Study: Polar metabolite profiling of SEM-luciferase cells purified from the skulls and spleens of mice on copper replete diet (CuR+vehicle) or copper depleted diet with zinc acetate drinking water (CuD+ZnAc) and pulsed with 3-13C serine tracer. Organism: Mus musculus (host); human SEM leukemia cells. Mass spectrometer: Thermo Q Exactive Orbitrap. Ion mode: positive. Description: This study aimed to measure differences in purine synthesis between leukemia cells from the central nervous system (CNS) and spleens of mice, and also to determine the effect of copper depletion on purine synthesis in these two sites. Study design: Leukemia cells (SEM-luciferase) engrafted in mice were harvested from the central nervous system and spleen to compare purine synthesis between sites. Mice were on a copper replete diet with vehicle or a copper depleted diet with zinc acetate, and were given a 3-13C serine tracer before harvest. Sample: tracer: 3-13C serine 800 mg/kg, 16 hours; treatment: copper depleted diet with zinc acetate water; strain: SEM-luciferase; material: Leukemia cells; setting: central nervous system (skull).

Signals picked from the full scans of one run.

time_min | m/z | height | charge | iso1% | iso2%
8.11 | 523.014 | 2.0e6 | 1 | 18 | 22
8.11 | 127.021 | 2.0e6 | - | - | -
8.11 | 143.048 | 1.7e6 | - | - | -
8.11 | 789.099 | 1.7e6 | 1 | 48 | 13
8.11 | 773.045 | 1.3e6 | 1 | 26 | 30
8.13 | 501.036 | 4.4e6 | 1 | 15 | 18
8.13 | 398.011 | 2.9e6 | 1 | 13 | 15
8.13 | 626.046 | 1.6e6 | 1 | 30 | 23
8.13 | 126.026 | 1.5e6 | - | - | -
8.13 | 273.010 | 1.3e6 | - | - | -
8.15 | 251.030 | 2.4e7 | 1 | 5 | 8
8.15 | 84.044 | 1.1e7 | - | - | -
8.15 | 131.053 | 8.7e6 | 1 | 3 | 26
8.15 | 108.011 | 2.3e6 | - | - | -
8.17 | 147.076 | 2.4e8 | 1 | 0 | -
8.17 | 126.021 | 2.2e8 | 1 | 0 | 4
8.17 | 132.076 | 9.0e6 | - | - | -
8.17 | 123.055 | 6.7e6 | 1 | 6 | -
8.17 | 144.982 | 2.5e6 | - | - | -
8.17 | 130.044 | 1.1e6 | - | - | -
8.19 | 148.079 | 1.4e7 | 1 | 2 | -
8.23 | 368.063 | 8.1e6 | 1 | 16 | -
8.23 | 101.071 | 3.2e6 | - | - | -
8.23 | 149.080 | 1.6e6 | - | - | -
8.23 | 232.077 | 1.6e6 | - | - | -
8.23 | 394.057 | 1.1e6 | - | - | -
8.23 | 351.040 | 1.0e6 | - | - | -
8.25 | 335.068 | 3.9e6 | - | - | -
8.25 | 147.070 | 1.6e6 | - | - | -
8.25 | 204.042 | 1.4e6 | - | - | -
8.25 | 132.054 | 1.3e6 | - | - | -
8.25 | 95.012 | 1.1e6 | - | - | -
8.26 | 84.044 | 1.1e7 | - | - | -
8.28 | 141.018 | 2.9e6 | - | - | -
8.30 | 178.042 | 1.0e6 | 1 | 21 | -
8.36 | 473.090 | 4.0e6 | 1 | 17 | -
8.38 | 333.072 | 9.7e7 | 1 | 14 | 2
8.38 | 177.039 | 1.4e7 | - | - | -
8.38 | 336.076 | 7.9e6 | 1 | 10 | -
8.38 | 120.065 | 4.9e6 | - | - | -
8.38 | 177.086 | 3.2e6 | - | - | -
8.38 | 194.065 | 2.5e6 | - | - | -
8.38 | 199.020 | 2.1e6 | - | - | -
8.38 | 373.019 | 2.0e6 | 1 | 12 | -
8.38 | 360.044 | 1.6e6 | - | - | -
8.38 | 129.018 | 1.5e6 | - | - | -
8.38 | 233.072 | 1.2e6 | - | - | -
8.40 | 217.079 | 3.9e6 | 1 | 8 | -
8.40 | 216.060 | 2.6e6 | - | - | -
8.42 | 382.023 | 1.5e6 | - | - | -
8.42 | 365.086 | 1.1e6 | 1 | 14 | -
8.44 | 361.040 | 5.6e6 | - | - | -
8.44 | 88.039 | 3.4e6 | - | - | -
8.44 | 158.153 | 1.4e6 | - | - | -
8.46 | 383.020 | 5.9e6 | 1 | 16 | -
8.46 | 378.064 | 2.1e6 | 1 | 17 | -
8.46 | 263.080 | 1.5e6 | 1 | 9 | -
8.46 | 347.056 | 1.1e6 | - | - | -
8.48 | 133.060 | 3.8e7 | 1 | 4 | 1
8.48 | 134.044 | 1.2e7 | 1 | 4 | -
8.48 | 105.110 | 6.4e6 | - | - | -
8.48 | 87.055 | 3.1e6 | - | - | -
8.48 | 116.034 | 3.0e6 | - | - | -
8.48 | 191.065 | 1.8e6 | - | - | -
8.48 | 393.083 | 1.5e6 | - | - | -
8.48 | 537.007 | 1.2e6 | 1 | 20 | -
8.49 | 102.127 | 4.2e6 | 1 | 7 | -
8.51 | 551.038 | 1.7e6 | - | - | -
8.51 | 104.070 | 1.4e6 | - | - | -
8.51 | 346.004 | 1.1e6 | - | - | -
8.53 | 293.088 | 1.1e8 | 1 | 11 | 2
8.53 | 375.022 | 4.6e6 | 1 | 23 | 11
8.53 | 160.060 | 3.0e6 | - | - | -
8.53 | 416.045 | 2.7e6 | - | - | -
8.53 | 326.094 | 1.2e6 | - | - | -
8.53 | 250.086 | 1.1e6 | - | - | -
8.57 | 130.049 | 1.7e8 | 1 | 0 | -
8.57 | 104.107 | 1.1e8 | 1 | 0 | -
8.57 | 148.052 | 4.0e6 | - | - | -
8.57 | 252.101 | 1.4e6 | - | - | -
8.59 | 491.070 | 8.0e6 | 1 | 29 | 15
8.59 | 105.110 | 6.6e6 | 1 | 4 | -
8.59 | 227.111 | 3.1e6 | - | - | -
8.59 | 440.056 | 2.9e6 | 1 | 29 | 14
8.59 | 513.048 | 1.3e6 | 1 | 31 | -
8.59 | 508.077 | 1.1e6 | 1 | 23 | -
8.59 | 224.073 | 1.0e6 | - | - | -
8.61 | 148.060 | 8.8e8 | 1 | 6 | 1
8.61 | 84.044 | 3.7e7 | 1 | 5 | -
8.61 | 507.044 | 4.7e6 | - | - | -
8.61 | 149.057 | 3.4e6 | - | - | -
8.61 | 136.063 | 1.6e6 | - | - | -
8.61 | 130.054 | 1.5e6 | - | - | -
8.61 | 346.045 | 1.4e6 | - | - | -
8.63 | 102.055 | 3.1e7 | 1 | 5 | -
8.63 | 139.122 | 6.6e6 | - | - | -
8.63 | 76.039 | 3.6e6 | - | - | -
8.63 | 132.054 | 1.2e6 | - | - | -
8.65 | 462.094 | 2.7e7 | 1 | 29 | 13
8.65 | 131.053 | 1.0e7 | 1 | 3 | -
8.65 | 154.074 | 6.6e6 | - | - | -
8.65 | 171.076 | 6.2e6 | 1 | 9 | -
8.65 | 478.069 | 4.7e6 | 1 | 20 | -
8.65 | 629.093 | 3.3e6 | 1 | 43 | 34
8.65 | 355.052 | 1.9e6 | - | - | -
8.65 | 184.062 | 1.3e6 | - | - | -
8.65 | 192.023 | 1.0e6 | - | - | -
8.67 | 315.055 | 7.1e7 | 1 | 18 | 12
8.67 | 84.044 | 3.8e7 | - | - | -
8.67 | 148.054 | 6.0e6 | - | - | -
8.67 | 337.035 | 4.4e6 | 1 | 22 | 17
8.67 | 106.049 | 4.4e6 | 1 | 10 | -
8.67 | 331.031 | 3.7e6 | 1 | 12 | -
8.67 | 484.073 | 2.2e6 | 1 | 33 | -
8.67 | 100.112 | 2.0e6 | - | - | -
8.67 | 131.033 | 2.0e6 | - | - | -
8.67 | 148.070 | 1.3e6 | - | - | -
8.67 | 130.044 | 1.2e6 | - | - | -
8.68 | 315.068 | 2.9e7 | 1 | 11 | 11
8.68 | 148.055 | 4.6e6 | - | - | -
8.68 | 647.112 | 1.5e6 | 1 | 47 | 20
8.70 | 498.103 | 8.5e6 | 1 | 30 | 15
8.70 | 76.039 | 4.2e6 | - | - | -
8.70 | 520.082 | 1.4e6 | 1 | 29 | -
8.70 | 331.040 | 1.4e6 | - | - | -
8.70 | 514.077 | 1.1e6 | - | - | -
8.72 | 84.044 | 2.2e7 | - | - | -
8.72 | 184.065 | 2.7e6 | - | - | -
8.72 | 530.089 | 2.4e6 | 1 | 38 | 16
8.78 | 184.072 | 4.1e8 | 1 | 6 | 1
8.78 | 216.060 | 2.7e7 | 1 | 5 | 1
8.78 | 198.052 | 2.1e6 | - | - | -
8.78 | 387.120 | 1.7e6 | - | - | -
8.78 | 185.070 | 1.6e6 | - | - | -
8.78 | 110.057 | 1.5e6 | - | - | -
8.78 | 421.088 | 1.1e6 | - | - | -
8.80 | 367.120 | 1.3e7 | 1 | 11 | 2
8.80 | 134.044 | 1.2e7 | - | - | -
8.80 | 206.053 | 9.9e6 | - | - | -
8.80 | 74.096 | 4.5e6 | - | - | -
8.80 | 238.040 | 3.7e6 | 1 | 6 | -
8.80 | 399.107 | 2.2e6 | - | - | -
8.80 | 410.051 | 1.3e6 | 1 | 14 | -
8.82 | 262.043 | 5.5e6 | - | - | -
8.82 | 184.081 | 2.5e6 | - | - | -
8.82 | 124.999 | 1.9e6 | - | - | -
8.82 | 184.061 | 1.0e6 | - | - | -
8.84 | 88.039 | 3.5e6 | - | - | -
8.88 | 162.075 | 1.4e7 | 1 | 7 | -
8.88 | 399.122 | 1.1e7 | 1 | 25 | 4
8.88 | 144.065 | 4.1e6 | - | - | -
8.88 | 139.055 | 2.0e6 | - | - | -
8.88 | 116.034 | 1.4e6 | - | - | -
8.89 | 176.102 | 6.3e7 | 1 | 7 | -
8.89 | 159.076 | 5.2e7 | 1 | 7 | 1
8.89 | 134.044 | 2.3e7 | 1 | 5 | 1
8.89 | 113.070 | 3.0e6 | 1 | 7 | -
8.89 | 198.084 | 1.8e6 | 1 | 8 | -
8.95 | 688.102 | 6.1e6 | 1 | 27 | 11
8.95 | 298.085 | 2.7e6 | 1 | 19 | -
8.95 | 444.354 | 2.1e6 | - | - | -
8.97 | 505.039 | 1.6e8 | 1 | 22 | 7
8.97 | 508.040 | 1.5e7 | 1 | 16 | -
8.97 | 477.052 | 1.5e6 | - | - | -
8.97 | 184.066 | 1.5e6 | - | - | -
8.99 | 345.993 | 2.1e6 | - | - | -
9.01 | 527.018 | 8.8e6 | 1 | 23 | 9
9.01 | 167.154 | 1.6e6 | - | - | -
9.03 | 419.059 | 2.4e6 | - | - | -
9.03 | 306.064 | 1.9e6 | - | - | -
9.03 | 510.034 | 1.2e6 | 1 | 17 | -
9.05 | 124.086 | 1.7e6 | - | - | -
9.07 | 98.984 | 2.4e6 | - | - | -
9.11 | 173.020 | 8.0e6 | 1 | 4 | -
9.11 | 354.995 | 6.6e6 | 1 | 11 | 54
9.11 | 358.990 | 2.4e6 | 1 | 15 | -
9.11 | 195.002 | 1.7e6 | - | - | -
9.11 | 230.061 | 1.5e6 | 1 | 11 | -
9.11 | 140.010 | 1.5e6 | - | - | -
9.18 | 308.052 | 1.1e6 | - | - | -
9.20 | 721.473 | 1.2e6 | - | - | -
9.22 | 489.085 | 7.7e6 | 1 | 16 | 4
9.22 | 130.159 | 6.2e6 | - | - | -
9.22 | 250.086 | 2.9e6 | 1 | 14 | -
9.22 | 431.047 | 2.8e6 | 1 | 12 | -
9.22 | 198.036 | 2.0e6 | 1 | 8 | -
9.22 | 349.999 | 1.7e6 | - | - | -
9.22 | 112.050 | 1.1e6 | - | - | -
9.24 | 339.054 | 2.2e6 | 1 | 10 | -
9.24 | 270.093 | 1.8e6 | 1 | 17 | -
9.28 | 175.071 | 2.7e6 | 1 | 9 | -
9.28 | 184.081 | 1.1e6 | - | - | -
9.28 | 160.060 | 1.1e6 | - | - | -
9.30 | 293.088 | 2.8e7 | 1 | 10 | 2
9.30 | 325.029 | 8.1e6 | 1 | 10 | 2
9.30 | 176.055 | 7.0e6 | 1 | 7 | -
9.30 | 245.107 | 1.6e6 | 1 | 13 | -
9.30 | 347.009 | 1.1e6 | - | - | -
9.32 | 648.428 | 3.2e6 | 1 | 26 | 5
9.33 | 166.070 | 1.3e7 | 1 | 6 | -
9.33 | 130.049 | 6.8e6 | - | - | -
9.33 | 136.061 | 3.0e6 | - | - | -
9.35 | 184.066 | 1.0e6 | - | - | -
9.37 | 449.993 | 3.3e6 | 1 | 18 | -
9.37 | 212.041 | 3.1e6 | - | - | -
9.39 | 428.011 | 4.3e7 | 1 | 17 | 3
9.39 | 74.096 | 5.1e6 | - | - | -
9.39 | 641.999 | 3.0e6 | 1 | 38 | 19
9.39 | 192.049 | 2.6e6 | 1 | 5 | -
9.39 | 491.003 | 2.3e6 | 1 | 35 | -
9.39 | 235.088 | 1.6e6 | - | - | -
9.39 | 402.066 | 1.6e6 | - | - | -
9.39 | 84.044 | 1.0e6 | - | - | -
9.41 | 204.085 | 5.2e6 | 1 | 9 | -
9.41 | 210.059 | 2.5e6 | 1 | 8 | -
9.43 | 608.054 | 1.6e7 | 1 | 21 | 6
9.43 | 647.424 | 6.7e6 | - | - | -
9.43 | 630.037 | 2.3e6 | 1 | 21 | 6
9.45 | 348.054 | 7.0e6 | - | - | -
9.45 | 136.061 | 3.4e6 | - | - | -
9.45 | 138.054 | 2.4e6 | - | - | -
9.45 | 625.081 | 1.4e6 | - | - | -
9.45 | 365.050 | 1.4e6 | - | - | -
9.45 | 404.987 | 1.2e6 | - | - | -
9.47 | 360.097 | 1.7e6 | - | - | -
9.51 | 349.057 | 1.3e6 | - | - | -
9.51 | 615.121 | 1.1e6 | 1 | 28 | -
9.53 | 749.076 | 2.2e6 | 1 | 25 | 7
9.55 | 137.045 | 8.0e6 | - | - | -
9.55 | 231.093 | 2.5e6 | 1 | 10 | -
9.55 | 165.087 | 1.6e6 | - | - | -
9.56 | 74.096 | 6.0e6 | - | - | -
9.58 | 569.022 | 2.2e6 | 1 | 27 | -
9.60 | 277.130 | 5.8e6 | 1 | 13 | -
9.60 | 371.017 | 2.1e6 | 1 | 17 | -
9.62 | 349.038 | 2.0e7 | 1 | 18 | 3
9.62 | 137.045 | 1.1e7 | 1 | 15 | -
9.62 | 491.047 | 2.6e6 | - | - | -
9.64 | 631.059 | 3.3e6 | 1 | 23 | 6
9.66 | 205.033 | 1.4e6 | - | - | -
9.68 | 283.036 | 4.4e7 | 1 | 5 | 2
9.68 | 490.044 | 1.3e7 | - | - | -
9.68 | 424.042 | 1.1e7 | 1 | 9 | 3
9.68 | 565.050 | 2.5e6 | 1 | 13 | -
9.68 | 446.021 | 1.5e6 | - | - | -
9.70 | 142.026 | 9.2e7 | 1 | 3 | 1
9.70 | 118.086 | 1.4e7 | - | - | -
9.70 | 164.008 | 8.2e6 | 1 | 4 | -
9.70 | 305.016 | 5.1e6 | 1 | 6 | -
9.70 | 102.055 | 2.1e6 | - | - | -
9.70 | 457.278 | 1.3e6 | 1 | 26 | -
9.72 | 102.127 | 5.9e6 | 1 | 8 | -
9.72 | 74.096 | 5.5e6 | - | - | -
9.87 | 104.107 | 3.6e7 | - | - | -
9.87 | 74.096 | 5.3e6 | - | - | -
9.91 | 104.107 | 3.1e7 | 1 | 7 | -
9.93 | 293.088 | 5.7e6 | - | - | -
9.95 | 335.060 | 3.3e6 | 1 | 10 | -
10.10 | 223.072 | 2.1e6 | - | - | -
10.18 | 324.045 | 5.6e6 | 1 | 11 | -
10.18 | 112.050 | 1.2e6 | - | - | -
10.20 | 447.042 | 1.1e7 | 1 | 13 | 3
10.22 | 342.087 | 1.2e6 | 1 | 16 | -
10.37 | 74.096 | 5.5e6 | - | - | -
10.39 | 88.112 | 3.3e6 | - | - | -
10.45 | 589.010 | 1.1e6 | 1 | 22 | -
10.47 | 585.058 | 1.0e6 | 1 | 29 | -
10.53 | 404.987 | 1.0e7 | - | - | -
10.53 | 584.055 | 5.8e6 | - | - | -
10.55 | 737.961 | 1.6e6 | 1 | 44 | 24
10.60 | 507.970 | 2.3e7 | 1 | 17 | 4
10.60 | 529.938 | 2.2e7 | 1 | 30 | 15
10.60 | 422.013 | 5.6e6 | 1 | 11 | 3
10.60 | 364.048 | 4.8e6 | 1 | 17 | 3
10.60 | 627.915 | 2.2e6 | 1 | 32 | 18
10.60 | 405.991 | 1.1e6 | - | - | -
10.62 | 570.965 | 1.5e7 | 1 | 31 | 16
10.62 | 588.975 | 5.0e6 | 1 | 31 | 17
10.62 | 348.054 | 3.8e6 | 1 | 19 | -
10.62 | 551.920 | 2.2e6 | 1 | 29 | -
10.68 | 428.011 | 3.6e6 | 1 | 18 | -
10.76 | 104.107 | 1.8e7 | - | - | -
10.76 | 74.096 | 6.7e6 | - | - | -
10.82 | 375.096 | 1.4e6 | 1 | 15 | -
10.95 | 277.093 | 1.2e6 | 1 | 15 | -
11.05 | 74.096 | 6.8e6 | - | - | -
11.09 | 404.003 | 3.2e6 | 1 | 11 | 2
11.19 | 74.096 | 6.6e6 | - | - | -
11.34 | 164.066 | 5.5e6 | 1 | 4 | 13
11.36 | 123.040 | 4.9e6 | 1 | 11 | 13
11.36 | 195.024 | 3.0e6 | 1 | 10 | 13
11.48 | 203.148 | 5.1e6 | 1 | 10 | -
11.52 | 428.059 | 1.7e6 | 1 | 13 | -
11.52 | 613.125 | 1.3e6 | 1 | 32 | 10
11.75 | 74.096 | 7.0e6 | - | - | -
11.75 | 297.045 | 2.8e6 | 1 | 18 | 15
11.75 | 315.055 | 1.1e6 | 1 | 17 | -
11.77 | 444.006 | 4.4e6 | 1 | 16 | 4
11.77 | 256.024 | 1.5e6 | 1 | 12 | 16
11.77 | 710.045 | 1.1e6 | - | - | -
11.83 | 547.938 | 5.1e6 | 1 | 26 | 14
11.83 | 506.911 | 4.4e6 | 1 | 25 | 15
11.83 | 484.946 | 3.5e6 | 1 | 12 | 4
11.83 | 501.972 | 2.3e6 | 1 | 10 | 4
11.83 | 523.938 | 1.6e6 | 1 | 21 | 13
11.84 | 709.902 | 1.1e6 | - | - | -
11.88 | 365.030 | 1.2e6 | 1 | 18 | -
11.88 | 709.759 | 1.1e6 | - | - | -
11.96 | 361.023 | 1.6e6 | 1 | 14 | -
11.96 | 383.003 | 1.0e6 | 1 | 16 | -
12.04 | 258.102 | 1.1e6 | - | - | -
12.08 | 74.096 | 4.8e6 | - | - | -
12.15 | 505.928 | 2.7e6 | 1 | 22 | 14
12.15 | 483.962 | 1.7e6 | - | - | -
12.23 | 464.052 | 2.7e6 | 1 | 22 | 5
12.27 | 402.066 | 1.1e6 | 1 | 12 | -
12.35 | 74.096 | 6.4e6 | - | - | -
12.35 | 189.159 | 2.0e6 | 1 | 9 | -
12.66 | 116.070 | 3.1e6 | 1 | 6 | -
12.66 | 133.097 | 2.2e6 | 1 | 6 | -
12.88 | 545.932 | 1.7e6 | 1 | 28 | 16
12.88 | 523.964 | 1.7e6 | 1 | 15 | 5
12.88 | 563.944 | 1.6e6 | 1 | 26 | 16
12.88 | 366.048 | 1.3e6 | 1 | 13 | -
12.88 | 586.959 | 1.1e6 | 1 | 33 | -
12.90 | 74.096 | 5.5e6 | - | - | -
13.33 | 74.096 | 5.9e6 | - | - | -
13.60 | 322.063 | 1.9e7 | 1 | 13 | 3
13.60 | 344.042 | 9.5e6 | 1 | 13 | 3
13.60 | 74.096 | 6.0e6 | - | - | -
13.60 | 367.116 | 2.2e6 | 1 | 15 | -
13.60 | 304.055 | 1.8e6 | 1 | 15 | -
13.60 | 360.016 | 1.4e6 | 1 | 13 | 6
13.60 | 665.094 | 1.1e6 | 1 | 22 | -
13.76 | 74.096 | 5.7e6 | - | - | -
13.78 | 147.112 | 2.1e7 | 1 | 7 | -
13.78 | 130.086 | 6.0e6 | 1 | 6 | -
13.83 | 188.175 | 4.6e6 | 1 | 10 | -
13.85 | 155.126 | 3.6e6 | - | - | -
13.85 | 137.103 | 1.8e6 | - | - | -
13.87 | 74.096 | 5.5e6 | - | - | -
13.95 | 74.096 | 5.7e6 | - | - | -
14.09 | 74.096 | 6.3e6 | - | - | -
14.19 | 74.096 | 6.0e6 | - | - | -
14.34 | 175.118 | 3.1e7 | 1 | 7 | -
14.40 | 185.126 | 2.1e7 | 1 | 0 | -
14.54 | 74.096 | 5.7e6 | - | - | -
14.93 | 74.096 | 5.8e6 | - | - | -
15.26 | 74.096 | 6.7e6 | - | - | -
15.62 | 74.096 | 6.6e6 | - | - | -
16.13 | 74.096 | 6.8e6 | - | - | -
16.22 | 74.096 | 6.2e6 | - | - | -
16.28 | 74.096 | 6.8e6 | - | - | -
16.66 | 74.096 | 6.1e6 | - | - | -
16.81 | 74.096 | 5.5e6 | - | - | -
16.97 | 74.096 | 5.3e6 | - | - | -
17.34 | 74.096 | 5.0e6 | - | - | -
